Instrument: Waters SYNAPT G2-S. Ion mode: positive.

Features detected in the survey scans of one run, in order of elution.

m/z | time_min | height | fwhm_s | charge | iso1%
545.342 | 1.09 | 4.9e3 | 26 | - | -
394.328 | 1.09 | 2.6e3 | 29 | - | -
124.076 | 1.09 | 1.7e3 | 35 | - | -
180.113 | 1.09 | 1.6e3 | 64 | - | -
623.888 | 1.09 | 1.4e3 | 35 | - | -
239.089 | 1.14 | 1.8e3 | 131 | - | -
441.320 | 1.19 | 5.0e3 | 18 | - | -
121.966 | 1.19 | 3.4e3 | 162 | - | -
327.078 | 1.19 | 3.3e3 | 108 | - | -
390.298 | 1.19 | 2.1e3 | 38 | - | -
551.345 | 1.19 | 1.9e3 | 110 | - | -
169.117 | 1.19 | 1.7e3 | 151 | - | -
319.226 | 1.19 | 1.5e3 | 35 | - | -
328.176 | 1.19 | 1.4e3 | 38 | - | -
767.388 | 1.24 | 1.2e4 | 15 | - | -
437.314 | 1.24 | 6.0e3 | 12 | - | -
421.341 | 1.24 | 3.6e3 | 44 | - | -
540.445 | 1.24 | 2.7e3 | 32 | - | -
313.273 | 1.24 | 2.3e3 | 18 | - | -
719.444 | 1.24 | 2.0e3 | 41 | - | -
171.993 | 1.24 | 1.5e3 | 21 | - | -
123.964 | 1.24 | 1.4e3 | 29 | - | -
372.347 | 1.29 | 5.7e3 | 17 | - | -
584.472 | 1.29 | 2.5e3 | 18 | - | -
105.954 | 1.29 | 2.3e3 | 151 | - | -
741.459 | 1.29 | 1.7e3 | 38 | - | -
243.122 | 1.29 | 1.5e3 | 93 | - | -
600.283 | 1.34 | 1.0e4 | 66 | 1 | 28
556.442 | 1.34 | 4.3e3 | 15 | - | -
164.107 | 1.34 | 1.7e3 | 44 | - | -
579.862 | 1.34 | 1.6e3 | 34 | - | -
112.095 | 1.34 | 1.5e3 | 104 | - | -
114.111 | 1.39 | 2.1e3 | 177 | - | -
276.198 | 1.39 | 1.3e3 | 12 | - | -
303.232 | 1.44 | 2.7e3 | 81 | - | -
577.369 | 1.44 | 1.6e3 | 20 | - | -
719.946 | 1.52 | 2.0e3 | 133 | - | -
737.260 | 1.52 | 1.7e3 | 17 | - | -
177.090 | 1.52 | 1.6e3 | 35 | - | -
104.071 | 1.62 | 1.4e3 | 49 | - | -
533.385 | 1.67 | 1.6e3 | 26 | - | -
174.128 | 1.67 | 1.6e3 | 61 | - | -
1084.656 | 1.67 | 1.6e3 | 58 | - | -
392.314 | 1.72 | 9.8e3 | 12 | - | -
264.131 | 1.72 | 1.6e3 | 43 | - | -
104.107 | 1.77 | 1.0e4 | 12 | - | -
184.073 | 1.77 | 9.7e3 | 104 | - | -
352.102 | 1.77 | 1.7e3 | 49 | - | -
623.889 | 1.77 | 1.6e3 | 49 | - | -
151.114 | 1.77 | 1.5e3 | 61 | - | -
207.160 | 1.77 | 1.4e3 | 35 | - | -
274.216 | 1.77 | 1.3e3 | 23 | - | -
400.378 | 1.82 | 1.1e4 | 12 | - | -
584.473 | 1.82 | 4.0e3 | 17 | - | -
376.318 | 1.82 | 3.3e3 | 35 | - | -
516.299 | 1.82 | 1.9e3 | 72 | - | -
519.385 | 1.82 | 1.9e3 | 26 | - | -
540.447 | 1.87 | 4.4e3 | 20 | - | -
601.286 | 1.87 | 2.1e3 | 32 | - | -
211.110 | 1.87 | 1.8e3 | 136 | - | -
170.129 | 1.87 | 1.5e3 | 38 | - | -
632.395 | 1.87 | 1.5e3 | 32 | - | -
372.347 | 1.92 | 8.4e3 | 14 | - | -
496.420 | 1.92 | 3.1e3 | 20 | - | -
394.302 | 1.92 | 2.1e3 | 61 | - | -
195.149 | 1.92 | 1.9e3 | 168 | - | -
109.076 | 2.00 | 1.5e3 | 37 | - | -
241.203 | 2.10 | 1.6e3 | 12 | - | -
231.251 | 2.10 | 1.5e3 | 18 | - | -
661.957 | 2.10 | 1.4e3 | 29 | - | -
519.378 | 2.20 | 1.9e3 | 38 | - | -
151.114 | 2.20 | 1.7e3 | 32 | - | -
587.867 | 2.25 | 2.4e3 | 136 | - | -
503.328 | 2.25 | 1.7e3 | 47 | - | -
276.198 | 2.25 | 1.5e3 | 49 | - | -
601.875 | 2.30 | 1.6e3 | 40 | - | -
612.503 | 2.35 | 1.5e3 | 46 | - | -
121.101 | 2.40 | 1.7e3 | 148 | - | -
848.514 | 2.40 | 1.6e3 | 139 | - | -
337.234 | 2.40 | 1.4e3 | 43 | - | -
836.589 | 2.48 | 1.8e3 | 46 | - | -
135.117 | 2.48 | 1.8e3 | 38 | - | -
632.394 | 2.48 | 1.6e3 | 40 | - | -
124.076 | 2.48 | 1.5e3 | 52 | - | -
651.467 | 2.53 | 1.8e3 | 43 | - | -
513.321 | 2.53 | 1.7e3 | 58 | - | -
858.100 | 2.53 | 1.7e3 | 90 | - | -
453.210 | 2.53 | 1.6e3 | 23 | - | -
328.176 | 2.53 | 1.5e3 | 58 | - | -
132.102 | 2.58 | 2.4e3 | 312 | - | -
125.986 | 2.58 | 1.9e3 | 130 | - | -
504.365 | 2.58 | 1.8e3 | 37 | - | -
572.932 | 2.58 | 1.5e3 | 23 | - | -
301.215 | 2.68 | 2.7e3 | 64 | - | -
360.324 | 2.68 | 2.2e3 | 32 | - | -
249.184 | 2.68 | 2.0e3 | 154 | - | -
288.252 | 2.68 | 1.9e3 | 93 | - | -
344.227 | 2.74 | 1.8e3 | 151 | - | -
570.913 | 2.74 | 1.6e3 | 35 | - | -
312.167 | 2.74 | 1.5e3 | 67 | - | -
517.312 | 2.79 | 1.7e3 | 52 | - | -
313.273 | 2.79 | 1.5e3 | 23 | - | -
222.113 | 2.84 | 1.7e3 | 145 | - | -
444.440 | 2.89 | 3.5e3 | 32 | - | -
289.155 | 2.89 | 1.5e3 | 23 | - | -
382.255 | 2.97 | 1.9e3 | 102 | - | -
183.132 | 2.97 | 1.7e3 | 96 | - | -
180.113 | 3.12 | 1.7e3 | 29 | - | -
199.181 | 3.17 | 1.7e3 | 151 | - | -
151.113 | 3.17 | 1.6e3 | 23 | - | -
365.162 | 3.27 | 1.8e3 | 43 | - | -
565.854 | 3.32 | 2.0e3 | 43 | - | -
368.425 | 3.37 | 1.1e4 | 98 | - | -
350.254 | 3.37 | 8.0e3 | 359 | - | -
639.899 | 3.45 | 2.9e3 | 353 | - | -
546.397 | 3.45 | 2.0e3 | 78 | - | -
604.353 | 3.45 | 1.9e3 | 81 | - | -
749.462 | 3.45 | 1.9e3 | 162 | - | -
980.593 | 3.45 | 1.9e3 | 168 | - | -
460.278 | 3.45 | 1.8e3 | 29 | - | -
595.873 | 3.45 | 1.8e3 | 162 | - | -
1024.618 | 3.45 | 1.8e3 | 17 | - | -
617.384 | 3.50 | 3.4e3 | 370 | 2 | 67
308.207 | 3.50 | 3.0e3 | 353 | - | -
705.938 | 3.50 | 2.7e3 | 312 | - | -
573.358 | 3.50 | 2.6e3 | 350 | - | -
683.925 | 3.50 | 2.5e3 | 353 | - | -
543.339 | 3.50 | 2.5e3 | 350 | - | -
908.551 | 3.50 | 2.3e3 | 171 | - | -
936.567 | 3.50 | 1.9e3 | 171 | - | -
551.345 | 3.50 | 1.9e3 | 46 | - | -
1184.844 | 3.55 | 2.8e3 | 206 | - | -
572.932 | 3.55 | 2.7e3 | 101 | - | -
534.051 | 3.55 | 2.6e3 | 70 | - | -
560.327 | 3.55 | 2.3e3 | 347 | - | -
952.577 | 3.55 | 2.3e3 | 168 | - | -
1040.629 | 3.55 | 2.1e3 | 174 | - | -
211.109 | 3.55 | 2.1e3 | 17 | - | -
624.455 | 3.60 | 5.3e3 | 305 | - | -
1082.802 | 3.60 | 2.8e3 | 81 | - | -
535.334 | 3.60 | 2.5e3 | 315 | - | -
316.263 | 3.60 | 2.2e3 | 177 | - | -
590.423 | 3.60 | 1.9e3 | 122 | - | -
496.419 | 3.60 | 1.9e3 | 44 | - | -
904.692 | 3.65 | 1.2e4 | 130 | - | -
518.888 | 3.65 | 6.7e3 | 151 | 2 | 80
964.713 | 3.65 | 4.1e3 | 219 | 1 | 56
251.046 | 3.65 | 3.0e3 | 370 | - | -
587.867 | 3.65 | 2.7e3 | 245 | - | -
736.487 | 3.65 | 2.5e3 | 195 | - | -
302.247 | 3.65 | 2.5e3 | 189 | - | -
416.373 | 3.65 | 2.5e3 | 191 | - | -
661.958 | 3.65 | 2.3e3 | 44 | - | -
639.945 | 3.65 | 2.2e3 | 69 | - | -
1189.781 | 3.65 | 2.2e3 | 69 | - | -
791.559 | 3.70 | 1.2e4 | 136 | - | -
312.326 | 3.70 | 8.5e3 | 124 | - | -
535.399 | 3.70 | 8.0e3 | 328 | 1 | 26
557.915 | 3.70 | 6.0e3 | 331 | - | -
690.494 | 3.70 | 5.1e3 | 331 | - | -
474.862 | 3.70 | 4.5e3 | 125 | - | -
625.920 | 3.70 | 3.5e3 | 254 | 2 | 71
548.392 | 3.70 | 3.0e3 | 125 | 2 | 69
700.555 | 3.70 | 2.8e3 | 216 | - | -
660.438 | 3.70 | 2.5e3 | 312 | - | -
706.485 | 3.70 | 2.3e3 | 67 | - | -
921.690 | 3.70 | 2.3e3 | 55 | - | -
504.873 | 3.70 | 2.3e3 | 163 | - | -
612.503 | 3.70 | 2.3e3 | 75 | - | -
303.232 | 3.70 | 2.2e3 | 209 | - | -
312.167 | 3.70 | 2.2e3 | 32 | - | -
778.547 | 3.70 | 2.2e3 | 18 | - | -
482.860 | 3.70 | 1.9e3 | 67 | - | -
527.903 | 3.75 | 9.6e3 | 128 | - | -
1081.800 | 3.75 | 7.1e3 | 119 | - | -
513.385 | 3.75 | 5.3e3 | 241 | - | -
322.318 | 3.75 | 4.7e3 | 130 | - | -
497.377 | 3.75 | 4.0e3 | 157 | - | -
796.544 | 3.75 | 4.0e3 | 20 | - | -
628.954 | 3.75 | 4.0e3 | 107 | - | -
876.660 | 3.75 | 3.8e3 | 223 | - | -
1008.739 | 3.75 | 3.8e3 | 181 | 1 | 62
1096.792 | 3.75 | 3.6e3 | 223 | - | -
1140.818 | 3.75 | 3.5e3 | 160 | 1 | 59
650.967 | 3.75 | 3.3e3 | 160 | 2 | 90
906.686 | 3.75 | 2.9e3 | 463 | - | -
526.886 | 3.75 | 2.7e3 | 174 | - | -
656.529 | 3.75 | 2.5e3 | 156 | - | -
441.326 | 3.75 | 2.5e3 | 47 | - | -
1057.702 | 3.75 | 2.4e3 | 64 | - | -
1053.768 | 3.75 | 2.4e3 | 107 | - | -
1126.828 | 3.75 | 2.4e3 | 96 | - | -
800.057 | 3.75 | 2.4e3 | 38 | - | -
461.361 | 3.75 | 2.2e3 | 41 | - | -
634.448 | 3.75 | 2.1e3 | 125 | - | -
1185.848 | 3.75 | 2.0e3 | 35 | - | -
925.624 | 3.75 | 1.9e3 | 55 | - | -
419.314 | 3.80 | 1.2e4 | 136 | 1 | 33
1036.770 | 3.80 | 1.1e4 | 128 | 1 | 61
1168.849 | 3.80 | 9.0e3 | 113 | 1 | 70
391.284 | 3.80 | 7.0e3 | 232 | - | -
236.167 | 3.80 | 4.9e3 | 359 | - | -
279.159 | 3.80 | 4.6e3 | 293 | - | -
360.324 | 3.80 | 4.4e3 | 105 | - | -
167.034 | 3.80 | 4.4e3 | 244 | - | -
836.086 | 3.80 | 4.0e3 | 101 | 2 | 65
433.331 | 3.80 | 3.6e3 | 186 | - | -
261.148 | 3.80 | 3.3e3 | 119 | - | -
85.101 | 3.80 | 3.2e3 | 194 | - | -
857.597 | 3.80 | 3.0e3 | 171 | - | -
276.169 | 3.80 | 2.9e3 | 328 | - | -
353.266 | 3.80 | 2.8e3 | 134 | - | -
319.226 | 3.80 | 2.7e3 | 258 | - | -
293.174 | 3.80 | 2.6e3 | 203 | - | -
339.289 | 3.80 | 2.5e3 | 32 | - | -
123.117 | 3.80 | 2.5e3 | 20 | - | -
1101.728 | 3.80 | 2.4e3 | 75 | - | -
642.330 | 3.80 | 2.3e3 | 29 | - | -
149.132 | 3.80 | 2.3e3 | 107 | - | -
350.303 | 3.80 | 2.3e3 | 55 | - | -
289.253 | 3.80 | 2.3e3 | 52 | - | -
301.215 | 3.80 | 2.2e3 | 29 | - | -
540.446 | 3.80 | 2.1e3 | 58 | - | -
121.028 | 3.80 | 1.9e3 | 98 | - | -
992.744 | 3.85 | 1.2e4 | 136 | 1 | 57
601.939 | 3.85 | 1.1e4 | 244 | - | -
813.571 | 3.85 | 7.1e3 | 148 | 1 | 54
584.927 | 3.85 | 5.2e3 | 116 | - | -
920.687 | 3.85 | 3.9e3 | 242 | - | -
388.393 | 3.85 | 3.3e3 | 329 | - | -
519.041 | 3.85 | 3.1e3 | 139 | - | -
744.581 | 3.85 | 3.1e3 | 264 | - | -
603.907 | 3.85 | 2.9e3 | 174 | 2 | 96
513.367 | 3.85 | 2.5e3 | 174 | - | -
609.281 | 3.85 | 2.5e3 | 280 | - | -
623.953 | 3.93 | 1.2e4 | 328 | - | -
726.523 | 3.93 | 1.2e4 | 142 | - | -
430.244 | 3.93 | 1.2e4 | 267 | - | -
860.665 | 3.93 | 1.1e4 | 130 | 1 | 49
505.388 | 3.93 | 9.3e3 | 142 | 2 | 58
393.299 | 3.93 | 8.4e3 | 286 | 1 | 31
496.876 | 3.93 | 5.5e3 | 127 | - | -
647.933 | 3.93 | 4.6e3 | 125 | 2 | 74
606.941 | 3.93 | 4.4e3 | 131 | 2 | 78
535.901 | 3.93 | 4.2e3 | 213 | - | -
669.946 | 3.93 | 4.2e3 | 119 | 2 | 75
616.958 | 3.93 | 4.2e3 | 148 | - | -
713.972 | 3.93 | 3.7e3 | 194 | - | -
455.336 | 3.93 | 3.3e3 | 122 | - | -
756.534 | 3.93 | 3.0e3 | 102 | - | -
385.234 | 3.93 | 3.0e3 | 293 | - | -
427.282 | 3.93 | 2.9e3 | 226 | - | -
533.716 | 3.93 | 2.8e3 | 174 | - | -
735.984 | 3.93 | 2.8e3 | 125 | - | -
1145.753 | 3.93 | 2.5e3 | 78 | - | -
509.324 | 3.93 | 2.3e3 | 137 | - | -
1013.674 | 3.93 | 2.3e3 | 99 | - | -
503.308 | 3.93 | 2.2e3 | 133 | - | -
563.068 | 3.93 | 2.2e3 | 38 | - | -
570.913 | 3.93 | 2.1e3 | 32 | - | -
74.097 | 3.93 | 2.1e3 | 315 | - | -
460.275 | 3.93 | 2.0e3 | 55 | - | -
534.386 | 3.93 | 1.9e3 | 87 | - | -
557.412 | 3.98 | 1.0e4 | 312 | 1 | 29
1124.824 | 3.98 | 1.0e4 | 137 | 1 | 63
691.959 | 3.98 | 4.3e3 | 148 | - | -
529.370 | 3.98 | 4.1e3 | 302 | - | -
541.403 | 3.98 | 4.0e3 | 174 | - | -
799.558 | 3.98 | 3.4e3 | 152 | - | -
594.945 | 3.98 | 3.2e3 | 187 | - | -
465.341 | 3.98 | 3.1e3 | 209 | - | -
513.888 | 3.98 | 2.7e3 | 206 | - | -
548.727 | 3.98 | 2.7e3 | 107 | - | -
1097.794 | 3.98 | 2.3e3 | 104 | - | -
705.510 | 3.98 | 2.2e3 | 64 | - | -
267.158 | 3.98 | 2.0e3 | 127 | - | -
948.718 | 4.03 | 1.2e4 | 124 | 1 | 52
816.640 | 4.03 | 9.7e3 | 133 | 1 | 50
792.060 | 4.03 | 9.6e3 | 148 | - | -
585.429 | 4.03 | 4.5e3 | 131 | - | -
727.024 | 4.03 | 4.4e3 | 134 | - | -
1052.765 | 4.03 | 3.7e3 | 223 | - | -
596.508 | 4.03 | 3.2e3 | 116 | - | -
629.456 | 4.03 | 3.2e3 | 200 | - | -
491.373 | 4.03 | 3.0e3 | 267 | - | -
858.099 | 4.03 | 2.6e3 | 55 | - | -
452.850 | 4.03 | 2.6e3 | 116 | - | -
568.477 | 4.03 | 2.6e3 | 102 | - | -
581.894 | 4.03 | 2.4e3 | 151 | - | -
696.436 | 4.03 | 2.1e3 | 338 | - | -
877.664 | 4.03 | 2.1e3 | 73 | - | -
469.356 | 4.03 | 2.1e3 | 29 | - | -
661.958 | 4.03 | 2.0e3 | 29 | - | -
545.343 | 4.03 | 2.0e3 | 168 | - | -
577.743 | 4.03 | 1.9e3 | 26 | - | -
275.164 | 4.08 | 8.2e3 | 200 | - | -
814.073 | 4.08 | 5.9e3 | 140 | - | -
640.535 | 4.08 | 4.2e3 | 119 | - | -
832.634 | 4.08 | 3.6e3 | 305 | - | -
729.590 | 4.08 | 3.0e3 | 142 | - | -
392.289 | 4.08 | 3.0e3 | 206 | - | -
771.050 | 4.08 | 2.8e3 | 137 | - | -
1038.776 | 4.08 | 2.4e3 | 93 | - | -
685.564 | 4.08 | 2.1e3 | 87 | - | -
772.613 | 4.13 | 8.0e3 | 139 | 1 | 49
638.971 | 4.13 | 5.2e3 | 160 | - | -
563.412 | 4.13 | 4.3e3 | 127 | - | -
421.334 | 4.13 | 2.8e3 | 189 | - | -
504.365 | 4.13 | 2.3e3 | 75 | - | -
748.536 | 4.18 | 1.0e4 | 140 | - | -
106.037 | 4.18 | 3.2e3 | 347 | - | -
472.321 | 4.18 | 2.5e3 | 367 | - | -
493.348 | 4.18 | 2.4e3 | 75 | - | -
483.877 | 4.18 | 2.2e3 | 87 | - | -
702.497 | 4.23 | 7.4e3 | 145 | - | -
740.462 | 4.23 | 4.0e3 | 104 | - | -
749.037 | 4.23 | 3.5e3 | 122 | - | -
692.463 | 4.23 | 3.3e3 | 200 | - | -
645.399 | 4.23 | 2.8e3 | 344 | - | -
447.404 | 4.23 | 2.1e3 | 67 | - | -
590.423 | 4.23 | 1.9e3 | 75 | - | -
457.321 | 4.23 | 1.9e3 | 32 | - | -
540.901 | 4.28 | 6.7e3 | 113 | - | -
562.914 | 4.28 | 5.9e3 | 119 | - | -
672.980 | 4.28 | 2.6e3 | 66 | 2 | 131
460.277 | 4.28 | 2.1e3 | 78 | - | -
663.453 | 4.28 | 1.8e3 | 29 | - | -
774.564 | 4.33 | 6.5e3 | 26 | - | -
475.364 | 4.33 | 2.7e3 | 157 | - | -
447.345 | 4.41 | 3.0e3 | 165 | - | -
719.444 | 4.41 | 2.7e3 | 223 | 2 | 69
151.096 | 4.41 | 2.5e3 | 312 | - | -
393.209 | 4.41 | 2.2e3 | 58 | - | -
533.384 | 4.41 | 2.1e3 | 258 | - | -
289.179 | 4.41 | 2.0e3 | 107 | - | -
195.124 | 4.46 | 2.6e3 | 347 | - | -
752.516 | 4.46 | 2.5e3 | 17 | - | -
552.482 | 4.46 | 2.5e3 | 99 | - | -
141.164 | 4.46 | 2.3e3 | 110 | - | -
225.179 | 4.46 | 2.0e3 | 64 | - | -
472.287 | 4.51 | 3.5e3 | 168 | - | -
150.026 | 4.51 | 2.6e3 | 244 | - | -
139.086 | 4.51 | 2.0e3 | 148 | - | -
327.252 | 4.51 | 1.9e3 | 72 | - | -
337.274 | 4.56 | 4.8e3 | 18 | - | -
431.240 | 4.56 | 4.4e3 | 321 | - | -
441.327 | 4.56 | 1.9e3 | 32 | - | -
477.304 | 4.61 | 2.3e3 | 133 | - | -
169.117 | 4.61 | 1.7e3 | 35 | - | -
289.253 | 4.66 | 1.7e3 | 26 | - | -
469.328 | 4.72 | 1.1e4 | 148 | - | -
824.575 | 4.72 | 2.3e3 | 23 | - | -
471.286 | 4.77 | 1.0e4 | 162 | - | -
195.149 | 4.77 | 2.0e3 | 119 | - | -
485.302 | 4.82 | 6.9e3 | 136 | - | -
806.555 | 4.82 | 6.9e3 | 35 | 1 | 45
661.466 | 4.82 | 4.8e3 | 49 | - | -
662.461 | 4.82 | 3.0e3 | 121 | - | -
344.227 | 4.82 | 2.1e3 | 148 | - | -
784.582 | 4.89 | 4.5e3 | 26 | - | -
444.333 | 4.89 | 2.5e3 | 370 | - | -
152.989 | 4.89 | 2.3e3 | 96 | - | -
521.380 | 4.89 | 2.2e3 | 87 | - | -
634.448 | 4.89 | 2.0e3 | 139 | - | -
717.465 | 4.95 | 1.1e4 | 14 | - | -
550.628 | 4.95 | 1.8e3 | 32 | - | -
483.342 | 4.95 | 1.6e3 | 32 | - | -
470.332 | 5.00 | 3.9e3 | 156 | - | -
665.463 | 5.00 | 2.0e3 | 75 | - | -
517.312 | 5.00 | 1.7e3 | 23 | - | -
800.577 | 5.05 | 5.9e3 | 15 | - | -
456.316 | 5.05 | 5.8e3 | 159 | - | -
195.186 | 5.05 | 3.1e3 | 367 | - | -
516.301 | 5.05 | 2.0e3 | 98 | - | -
540.446 | 5.05 | 1.8e3 | 26 | - | -
936.566 | 5.05 | 1.7e3 | 29 | - | -
240.170 | 5.05 | 1.7e3 | 38 | - | -
486.306 | 5.10 | 2.3e3 | 122 | - | -
242.284 | 5.10 | 2.0e3 | 78 | - | -
129.102 | 5.10 | 1.8e3 | 35 | - | -
689.426 | 5.10 | 1.7e3 | 26 | - | -
394.330 | 5.10 | 1.7e3 | 38 | - | -
667.413 | 5.15 | 2.7e3 | 334 | - | -
327.078 | 5.15 | 1.8e3 | 41 | - | -
350.303 | 5.15 | 1.7e3 | 26 | - | -
471.331 | 5.25 | 1.8e3 | 35 | - | -
678.475 | 5.30 | 1.9e3 | 41 | - | -
333.146 | 5.30 | 1.8e3 | 26 | - | -
565.854 | 5.30 | 1.7e3 | 23 | - | -
709.420 | 5.38 | 5.3e3 | 14 | - | -
400.379 | 5.38 | 1.8e3 | 32 | - | -
155.047 | 5.38 | 1.7e3 | 34 | - | -
337.274 | 5.43 | 5.1e3 | 32 | - | -
114.111 | 5.43 | 2.3e3 | 160 | - | -
663.454 | 5.43 | 2.0e3 | 12 | - | -
219.138 | 5.43 | 1.8e3 | 40 | - | -
546.396 | 5.43 | 1.7e3 | 43 | - | -
211.110 | 5.48 | 1.8e3 | 40 | - | -
809.574 | 5.53 | 4.6e3 | 26 | - | -
621.437 | 5.53 | 2.3e3 | 189 | - | -
